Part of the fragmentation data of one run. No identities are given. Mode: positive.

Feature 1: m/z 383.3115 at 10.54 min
101.0267   3
101.1088   3
110.0697   4
111.0013   3
111.0801   2
114.0893   3
117.9596   3
121.0988   3
126.0903   5
128.1029   3
151.0932   3
167.1382   3
181.0770   3
182.1216   3
188.1035   3
225.0425   3
227.1712   3
229.0687   3
233.2143   3
234.1113   9
235.1143   3
265.0954   3
265.1537   3
279.1629   5
289.0878   2
291.1698   19
294.2679   3
311.1633   3
336.2312   21
337.2366   4
338.3495   4
351.0232   2
381.1883   4
381.2899   9
383.3133   100

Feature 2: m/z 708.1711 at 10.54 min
167.0551   10
168.0530   5
223.0636   17
224.0639   11
225.0585   18
226.0444   6
227.0358   13
285.0072   5
286.0098   7
287.0067   14
299.0610   17
300.0634   17
301.0613   21
302.0564   5
303.0191   7
306.0157   6
355.0713   17
356.0717   24
357.0645   43
358.0666   28
359.0299   15
359.0663   12
360.0285   13
361.0268   20
362.0248   10
363.0251   7
371.0966   5
372.1045   8
373.0935   6
374.0869   5
375.0808   6
376.0753   5
431.0848   8
432.0826   6
448.1198   5
708.1697   100

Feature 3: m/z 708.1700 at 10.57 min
167.0535   8
223.0624   14
224.0642   9
225.0553   12
226.0452   5
227.0405   7
285.0085   10
286.0083   8
287.0057   11
288.0071   4
299.0620   14
300.0621   14
301.0587   18
302.0585   9
303.0207   3
305.0182   4
355.0688   15
356.0699   23
357.0677   36
358.0667   20
359.0269   11
359.0658   8
360.0283   11
361.0256   21
362.0258   12
363.0219   4
371.1005   3
372.1005   5
373.0990   7
374.0942   6
375.0834   5
430.0892   4
431.0874   9
432.0875   6
433.0853   4
708.1699   100

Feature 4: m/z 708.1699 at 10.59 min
167.0544   7
169.0517   3
223.0628   16
224.0636   9
225.0574   13
226.0469   5
227.0391   5
285.0103   8
286.0094   7
287.0060   10
288.0049   3
299.0612   15
300.0627   15
301.0587   18
302.0592   8
305.0202   3
355.0694   15
356.0701   20
357.0670   35
358.0674   23
359.0280   12
359.0645   8
360.0279   12
361.0257   22
362.0251   11
363.0237   5
371.1014   4
372.1001   6
373.0959   9
374.0973   6
375.0810   5
430.0891   5
431.0854   8
432.0880   7
433.0869   4
708.1700   100

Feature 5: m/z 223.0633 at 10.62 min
124.0710   81
164.0334   100
191.0002   73
207.9927   74

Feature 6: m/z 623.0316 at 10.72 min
99.9962   4
125.9909   6
145.9981   4
204.9722   5
247.9340   5
268.9874   4
269.9377   7
270.9868   4
287.9474   8
288.9992   4
289.9449   13
291.9401   9
311.9467   5
329.9576   9
331.9525   10
349.9613   4
351.9577   14
353.9546   4
354.9392   4
373.9704   8
393.9685   23
395.9649   6
413.9768   12
415.9720   21
455.9905   18
457.0095   4
457.9886   9
475.9922   31
477.9891   39
478.9870   4
495.9964   4
540.0044   100
541.0017   13
558.0154   25
621.3818   4
623.0302   89

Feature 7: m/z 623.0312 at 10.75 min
168.0000   7
248.9080   4
265.9453   4
267.9401   4
269.9356   8
274.9301   5
287.9455   8
289.9401   16
291.9369   6
309.9496   4
311.9452   5
329.9577   6
331.9542   9
333.9481   13
336.9439   4
351.9629   9
353.9561   4
373.9632   7
391.9746   5
393.9691   26
394.9737   4
411.9770   4
413.9785   16
415.9738   17
455.9864   12
457.9904   4
475.9924   27
477.9864   48
478.9831   6
540.0071   91
541.0104   11
558.0153   35
559.0262   8
602.0390   4
621.4160   4
623.0319   100

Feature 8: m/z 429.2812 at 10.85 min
97.0582   5
155.0178   32
169.0353   9
170.0526   5
171.0130   100
172.0137   8
172.0635   7
175.0616   5
182.1178   6
195.0945   5
221.1038   5
244.9861   6
324.3225   9
325.1308   5
325.3251   8
427.3354   10
429.2773   14

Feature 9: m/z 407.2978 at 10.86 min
137.0087   10
146.0419   5
153.0024   13
155.0162   50
156.0208   8
171.0138   100
172.0115   8
173.0203   16
176.9801   5
221.0997   5
307.1521   6
328.0125   7
362.9139   5
405.1888   7
405.2636   16
405.3351   6
407.2934   12

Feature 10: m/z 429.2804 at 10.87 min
135.0060   6
137.0046   10
137.0946   8
153.0029   12
154.0015   8
155.0179   20
155.0421   6
156.0134   8
158.0374   5
171.0132   100
172.0077   10
173.0158   8
174.0191   5
194.0316   7
249.1589   6
324.3185   9
398.7646   5
407.2953   6
413.2796   5
427.2445   8
427.2975   24

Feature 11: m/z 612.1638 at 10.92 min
223.0620   77
224.0625   14
225.0430   61
226.0416   9
227.0347   9
281.0497   11
283.0366   5
285.0063   14
286.0085   5
297.0811   11
299.0601   100
300.0605   27
301.0602   16
303.0176   6
355.0681   53
356.0702   18
357.0657   7
373.0809   9

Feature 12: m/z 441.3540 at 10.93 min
100.0765   5
123.0413   6
131.0061   5
209.1151   4
211.1479   5
295.1605   4
352.7202   4
382.2412   4
403.2687   5
439.2227   6
441.3563   100

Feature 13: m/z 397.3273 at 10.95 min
115.9975   3
144.9923   3
190.9980   4
191.1439   3
209.0789   3
234.1116   3
236.1209   3
251.1300   3
286.0354   3
291.0767   3
291.1676   4
293.1758   3
305.0444   3
322.3097   3
336.1616   3
336.2275   3
337.2257   3
397.3289   100

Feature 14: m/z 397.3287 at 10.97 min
100.0775   5
174.0143   5
183.0198   5
190.9969   5
193.0785   5
235.1156   5
238.9861   5
296.2136   6
336.2068   6
350.2127   7
351.1921   5
382.2263   5
394.3420   9
395.3469   6
397.3299   100

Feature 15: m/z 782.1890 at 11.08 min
167.0536   6
223.0618   13
224.0626   5
225.0543   9
226.0458   2
227.0371   3
285.0097   6
286.0091   4
287.0055   5
299.0614   17
300.0610   10
301.0589   13
302.0597   4
303.0225   2
305.0186   3
355.0666   18
356.0685   16
357.0682   27
358.0685   10
359.0269   10
359.0609   6
360.0280   8
361.0259   12
362.0280   6
363.0225   3
371.0988   5
372.1011   5
373.0974   10
374.0927   5
375.0891   4
429.0907   4
430.0876   3
431.0849   7
432.0871   3
447.1173   2
782.1885   100

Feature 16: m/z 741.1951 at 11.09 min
149.0442   9
167.0544   40
168.0541   7
221.0840   4
225.0423   22
227.0303   3
239.0942   33
240.0954   7
281.0510   12
285.0063   7
286.0160   3
299.0611   100
300.0585   30
301.0571   14
341.0156   5
343.0027   4
344.9767   12
355.0659   14
356.0678   6
359.0284   50
360.0307   11
361.0266   5
362.0287   3
373.0750   3
415.0383   17
416.0356   6
417.0330   4
429.0905   8

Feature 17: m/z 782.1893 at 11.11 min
167.0537   4
223.0621   9
224.0635   5
225.0582   6
226.0439   3
285.0090   6
286.0101   3
287.0071   4
299.0612   14
300.0612   8
301.0585   12
302.0588   3
305.0189   2
343.0136   2
355.0697   16
356.0699   16
357.0666   25
358.0674   10
359.0273   9
359.0628   5
360.0290   6
361.0258   12
362.0261   5
363.0245   2
371.0988   6
372.1003   5
373.0963   7
374.0948   4
375.0799   3
429.0873   3
430.0871   3
431.0867   5
432.0880   4
433.0855   2
447.1175   2
782.1887   100

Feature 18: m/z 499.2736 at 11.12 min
108.0509   5
149.1083   4
154.0870   5
227.0214   9
247.0085   5
257.0901   7
275.0705   5
317.1567   5
434.2425   5
442.8116   4
497.2118   5
499.2756   100

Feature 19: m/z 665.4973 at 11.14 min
97.1021   2
113.0999   2
174.0926   2
181.0793   2
191.0286   2
214.9870   2
257.1358   3
295.2207   2
353.2292   15
354.2334   6
368.1636   2
409.1815   2
409.2568   18
410.2565   3
495.2582   2
497.0503   2
663.2967   2
663.4363   3
663.4838   3
665.4976   100

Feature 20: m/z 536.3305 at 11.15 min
114.1291   4
135.9662   4
171.0136   4
176.9934   4
209.0269   3
249.1065   4
253.0415   35
271.0516   6
281.2933   18
282.2799   100
283.0450   4
283.2808   18
284.0255   5
285.0483   4
299.3081   19
309.1039   59
310.1083   9
310.3134   4
317.2310   4
346.2064   4
347.2105   4
350.3249   4
365.1706   52
366.1689   10
368.1446   4
381.8051   4
383.1838   4
392.2153   6
421.2358   8
489.2332   4
490.2684   9
497.2870   5
499.2750   39
533.2857   4

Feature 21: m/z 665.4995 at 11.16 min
117.9588   1
133.0820   1
156.0734   1
160.0052   1
195.0977   1
207.0215   1
208.0468   1
269.1265   1
313.2726   2
315.1896   1
327.0883   2
353.2286   13
354.2294   4
409.2549   17
410.2499   3
411.2682   2
459.1178   1
468.9855   1
495.2743   2
507.3094   1
621.2550   1
663.3486   2
663.4551   2
665.4974   100

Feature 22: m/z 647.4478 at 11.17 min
99.1132   6
138.0271   7
211.0975   6
277.2090   10
296.2279   7
314.2724   7
350.1731   7
369.2294   10
370.2359   7
371.0352   5
391.2117   38
475.3412   8
476.3362   6
489.3490   24
490.3748   6
580.4189   6
606.3032   7
645.4948   11
647.4523   100

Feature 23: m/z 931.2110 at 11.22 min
215.0416   4
223.0600   20
224.0682   9
225.0375   13
226.0412   5
276.2051   4
282.0503   4
294.2143   4
297.0823   6
298.0902   5
299.0664   25
300.0659   12
355.0706   18
356.0165   4
356.0742   12
357.0659   10
358.0652   5
359.0226   12
361.0289   5
372.1015   8
373.0916   6
374.1096   4
415.0407   6
429.0878   6
430.0728   7
437.1810   5
463.2180   4
929.2457   8
931.2098   100

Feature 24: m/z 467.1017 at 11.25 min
95.0822   5
107.0846   5
130.0903   6
137.1075   7
211.0227   7
227.0526   7
331.1787   6
387.2402   6
465.3490   6
467.1039   100

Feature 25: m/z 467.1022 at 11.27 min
132.0769   7
169.0386   7
216.0328   6
227.0148   6
228.0217   7
229.0153   12
244.1007   6
278.1816   5
299.1137   7
360.0414   6
439.8488   6
465.1322   8
465.2408   8
467.1031   100

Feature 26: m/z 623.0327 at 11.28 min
150.0891   6
169.0492   6
169.9513   9
208.9553   6
274.9341   9
287.9507   7
289.9435   8
291.2394   6
306.9663   8
316.9533   6
331.9446   13
353.9550   14
354.9358   6
359.0301   7
371.9740   10
373.9725   8
393.9679   25
396.9339   6
413.9781   12
415.9640   12
429.0334   6
455.9958   20
457.9814   8
475.9967   16
477.9832   28
478.9585   6
479.0154   6
539.9579   6
540.0090   93
541.0040   10
558.0116   13
560.5349   6
620.3827   8
621.3653   7
621.5047   7
623.0408   100

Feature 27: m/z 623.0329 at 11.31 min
101.0731   8
163.0050   6
172.0596   7
225.0462   9
227.9253   8
248.9883   9
277.2109   6
288.9382   9
289.9442   14
291.9341   6
311.9476   7
331.9514   11
351.9668   14
391.9763   11
393.9723   16
395.9641   6
413.9716   13
414.9737   11
415.0110   7
415.9763   13
418.1989   6
447.3748   7
455.9857   21
457.9867   15
475.9978   14
477.9842   34
478.9893   10
540.0021   78
541.0047   21
558.0184   19
560.0370   9
620.1920   8
620.4268   8
621.3802   7
621.4516   7
623.0364   100

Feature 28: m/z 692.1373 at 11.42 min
132.9830   3
200.0272   2
223.0619   13
224.0658   4
225.0428   10
226.0439   3
227.0395   4
228.0383   2
285.0393   2
286.0116   3
288.0166   2
299.0636   9
300.0618   8
301.0590   12
302.0528   3
303.0514   2
305.0191   2
313.0316   2
355.0656   7
356.0695   6
357.0718   9
358.0709   8
359.0294   4
359.0605   4
362.0237   4
373.0947   2
374.0796   4
375.0841   4
431.0829   3
432.0830   3
437.1892   3
673.4869   2
674.5042   2
689.3795   2
689.5090   2
692.1367   100

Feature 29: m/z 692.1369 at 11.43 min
167.0530   2
223.0603   12
224.0646   5
225.0586   13
226.0384   5
227.0391   7
228.0422   2
229.0444   3
285.0090   4
286.9999   4
287.9981   2
289.0021   3
297.0786   2
299.0621   13
300.0642   12
301.0592   20
302.0569   7
303.0545   3
305.0135   2
343.0195   2
355.0326   2
355.0682   5
356.0685   7
357.0654   12
358.0648   8
359.0308   4
359.0771   3
360.0226   2
360.0652   2
362.0197   2
374.0816   2
375.0804   4
435.2444   2
689.3754   2
689.5099   2
692.1365   100

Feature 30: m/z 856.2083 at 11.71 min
167.0537   8
223.0624   16
224.0622   6
225.0457   10
226.0490   3
227.0402   4
285.0101   10
286.0076   7
287.0062   7
299.0610   25
300.0607   16
301.0581   16
302.0624   5
303.0190   4
355.0679   36
356.0703   32
357.0669   41
358.0672   18
359.0281   17
359.0624   7
360.0273   10
361.0268   18
362.0256   8
371.1013   11
372.0998   10
373.0963   18
374.0887   7
375.0829   6
429.0849   7
430.0894   6
431.0877   11
432.0867   7
433.0839   4
445.1131   3
447.1155   5
856.2061   100

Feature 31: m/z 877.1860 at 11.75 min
136.9986   3
211.0169   7
285.0457   7
286.0378   4
299.0620   4
323.9643   3
355.0689   4
357.0546   3
358.9974   3
359.0580   29
360.0584   7
361.0554   5
393.0762   4
394.0994   5
433.0698   33
434.0794   9
435.0739   10
467.0991   44
468.0985   9
469.0980   8
541.1174   100
542.1240   38
543.0731   3
543.1205   18
544.1165   7
589.5011   3
615.1395   21
616.0996   4
616.1563   4
617.1388   6
834.9963   3
873.1843   3

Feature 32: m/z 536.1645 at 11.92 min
149.0433   11
167.0536   43
168.0511   4
223.0620   3
225.0418   9
239.0940   12
240.0957   5
241.0923   3
281.0515   11
282.0510   5
282.2750   4
283.0411   3
299.0605   100
300.0619   32
301.0577   16
326.9620   3
344.9763   18
345.9778   9
346.9733   3
359.0272   9
415.0356   10
417.0381   4

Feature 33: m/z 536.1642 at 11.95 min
149.0429   8
167.0540   43
168.0542   6
223.0625   5
225.0410   10
239.0935   13
281.0489   11
283.0293   5
299.0602   100
300.0619   26
301.0590   11
344.9740   20
345.9736   5
346.9740   3
359.0279   10
360.0279   3
415.0345   10
416.0351   3

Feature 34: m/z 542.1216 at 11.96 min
149.0425   4
167.0543   16
168.0524   5
169.0526   8
223.0699   2
225.0428   5
227.0273   2
227.0452   2
228.0351   2
230.0286   2
231.0544   2
240.0919   3
241.0911   4
242.0377   2
257.0251   2
263.1636   2
281.0448   3
282.0517   5
284.0485   4
299.0267   3
299.0555   3
300.0598   10
301.0604   16
302.0616   11
303.0608   6
346.9677   5
347.9690   5
348.9725   3
361.0206   3
362.0199   4
363.0143   2
417.0177   3
418.0351   2
419.0348   4
439.8389   2
542.1188   100

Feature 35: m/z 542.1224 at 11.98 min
149.0446   2
150.0447   2
151.0366   2
165.0533   2
167.0526   14
168.0541   3
169.0511   10
170.0546   3
219.0219   2
226.0415   2
227.0376   4
229.0394   2
240.0930   4
241.0956   3
282.0476   3
283.0480   4
299.0585   11
300.0596   11
301.0573   19
302.0610   7
303.0614   5
304.0642   3
311.2887   2
343.0060   2
346.9799   8
347.9688   3
361.0266   3
362.0274   3
363.0252   4
393.0822   3
416.0303   2
416.0590   2
418.0401   2
419.0225   2
495.8420   2
542.1219   100

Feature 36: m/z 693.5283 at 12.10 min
109.0977   6
209.0782   5
229.1597   7
291.0323   6
353.2035   5
353.2309   10
405.2277   6
409.2570   23
442.1482   6
689.7042   5
691.4754   7
691.5157   17
693.5268   100

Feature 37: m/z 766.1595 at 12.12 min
198.9881   6
223.0621   26
224.0652   17
225.0560   29
226.0428   9
227.0344   12
228.0280   8
283.0622   6
285.0047   13
287.0083   13
298.0870   6
299.0640   26
300.0595   30
301.0601   19
302.0574   12
305.0221   8
355.0700   19
356.0638   23
357.0670   36
358.0665   16
359.0246   12
359.0567   9
360.0271   9
361.0243   9
362.0193   8
363.0222   6
371.1023   6
372.1076   14
373.0981   15
374.0941   8
375.0740   7
430.0953   7
431.0886   11
432.0956   7
763.3590   6
766.1584   100

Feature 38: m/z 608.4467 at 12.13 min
206.9216   5
211.0929   6
224.0615   7
244.9912   5
309.1651   5
337.1934   6
340.2469   6
380.2357   21
606.4009   7
608.4464   100

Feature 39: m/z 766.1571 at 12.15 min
223.0614   37
224.0636   22
225.0522   27
226.0529   10
227.0453   17
229.0390   10
283.0436   14
285.0110   16
286.0110   7
299.0650   41
300.0627   28
301.0557   41
302.0577   9
303.0180   24
303.0544   9
304.0150   8
305.0096   14
355.0607   30
356.0718   24
357.0654   34
358.0661   22
359.0302   14
359.0580   12
360.0645   9
361.0330   19
362.0204   11
371.1096   8
372.0987   14
373.1035   16
374.1054   9
375.0936   15
376.0747   6
431.0923   14
433.0839   8
543.1936   7
766.1582   100

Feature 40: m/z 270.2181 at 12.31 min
98.0570   11
117.9576   5
131.9969   5
139.1200   5
140.1005   8
154.0164   6
155.1162   5
167.1121   11
168.1000   6
169.0836   19
171.1113   5
182.0079   8
183.0859   7
197.1328   5
207.1486   21
210.1099   9
224.1233   17
224.1535   5
225.1578   100
226.1435   36
227.1469   7
228.1510   7
243.0214   5
265.0511   5

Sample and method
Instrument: maXis
Run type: blank
Method: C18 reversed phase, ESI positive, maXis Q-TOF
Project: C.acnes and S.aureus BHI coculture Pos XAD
